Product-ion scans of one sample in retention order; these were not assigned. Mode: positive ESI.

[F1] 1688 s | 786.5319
421.239 1943
429.487 2360
439.281 1245
465.190 1323
487.462 1794
494.156 1190
608.208 1919
617.667 1794
641.054 1827
659.067 2109
659.592 2659
663.229 2727
663.836 2505
664.371 10000
667.386 2061
705.398 1760
727.710 1219
743.437 1186
744.374 1631
768.710 2264
769.313 1527
770.351 1632

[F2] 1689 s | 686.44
304.157 1198
356.244 1806
423.049 1205
481.287 1320
518.351 1390
555.411 1288
564.191 1570
573.632 1244
598.375 2260
625.624 1301
626.471 1192
628.226 1292
639.730 1182
640.419 1615
641.328 1697
642.240 5597
643.179 1344
650.023 1375
650.705 1728
667.432 3235
668.340 10000
669.201 3785

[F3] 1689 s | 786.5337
350.058 349
428.386 466
475.447 410
481.068 407
485.285 314
495.429 589
504.139 433
522.411 379
584.759 350
585.384 362
603.440 600
607.445 1345
658.242 581
658.837 838
663.344 10000
683.333 529
684.560 315
740.114 1080
744.377 1199
758.337 492
767.527 884
768.366 1472

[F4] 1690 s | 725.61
261.165 690
320.148 881
357.220 1196
395.323 815
429.253 690
431.120 10000
445.508 2151
447.125 925
448.892 1317
473.314 1116
572.200 715
591.318 937
597.031 1910
603.209 765
621.643 861
655.302 810
679.473 963
681.413 789
689.228 1125
690.051 1056
707.237 3697
708.235 1662

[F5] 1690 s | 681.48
383.428 1218
400.162 1229
535.032 1222
543.377 1183
553.345 1925
554.139 1677
593.498 1930
619.390 2058
621.460 1204
623.238 1332
624.325 1213
625.296 1304
635.507 1597
636.361 1559
637.285 4121
638.073 2054
644.977 1317
645.817 1376
655.726 1357
662.790 6328
663.452 7593
681.478 10000

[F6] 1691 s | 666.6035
335.221 1121
366.147 1105
385.230 1371
387.233 1445
477.278 1129
491.095 1205
495.709 1470
497.161 1298
507.229 1057
539.064 1256
547.370 1531
603.505 1235
609.392 1521
611.461 1302
621.971 1510
623.187 2186
631.267 1876
635.109 1205
637.270 1483
640.303 1337
649.318 10000
650.286 5073

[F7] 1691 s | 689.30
261.070 2052
357.341 2175
372.215 3201
373.205 1665
376.093 1649
393.386 1993
405.406 1689
487.255 2383
522.303 1582
533.370 2363
543.029 1804
561.324 3071
629.104 2798
641.697 2627
643.431 2328
645.392 3677
652.512 4634
653.318 2135
661.440 2808
670.349 6426
671.458 10000
672.362 2018

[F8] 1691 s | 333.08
186.838 507
220.184 447
244.112 537
245.122 738
261.195 515
271.159 1045
272.162 512
273.049 709
274.252 643
286.229 618
287.080 1890
288.195 1783
289.139 1645
291.046 811
297.190 454
301.135 633
303.067 420
305.077 1783
314.199 2381
315.161 10000
316.156 1520

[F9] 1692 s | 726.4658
273.998 710
324.386 751
328.208 837
410.279 684
427.359 815
431.116 10000
432.044 3657
446.673 771
447.249 767
449.137 1516
450.130 1420
473.274 895
487.693 812
527.385 1069
551.315 1207
571.423 735
620.396 1078
665.771 978
690.228 977
694.439 684
708.447 1986
711.112 745

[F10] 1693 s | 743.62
279.125 1068
383.406 1001
397.309 1072
427.317 1118
430.233 1194
435.224 799
457.167 741
461.383 1011
487.233 1436
497.120 934
515.167 760
545.307 1125
564.345 1697
597.544 1666
615.375 1267
664.306 2200
698.951 1473
699.552 1169
710.793 1167
711.423 1252
725.410 10000
726.350 765

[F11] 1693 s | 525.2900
356.240 1026
385.222 1869
386.303 1711
387.259 930
393.224 904
455.100 1111
463.156 1306
464.470 1269
466.019 2557
469.294 919
479.321 1958
480.331 1106
481.304 3440
482.250 2997
483.990 1106
489.174 1342
489.933 1085
498.301 1136
506.386 2787
507.288 10000
508.273 2006
515.905 1089

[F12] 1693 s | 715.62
229.972 1457
294.192 1327
357.330 1153
361.137 1186
379.157 1271
475.751 1229
476.391 1392
494.088 2304
583.437 1245
587.380 4027
595.607 5180
601.358 1313
644.247 1696
655.455 1422
657.254 2972
665.501 1254
671.539 1287
679.464 1334
687.421 1999
697.360 10000
698.434 1635
701.011 1725

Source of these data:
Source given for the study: Coral reef sea water
MS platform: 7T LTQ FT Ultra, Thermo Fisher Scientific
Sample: method: reverse phase LC, positive ESI, FT-ICR; setting: near-shore hard bottom reef; treatment: off reef seawater; material: seawater dissolved organic matter extract
Dataset: MetaboLights MTBLS281 - GNPS Sponge exhalent seawater contains a unique chemical profile of dissolved organic matter
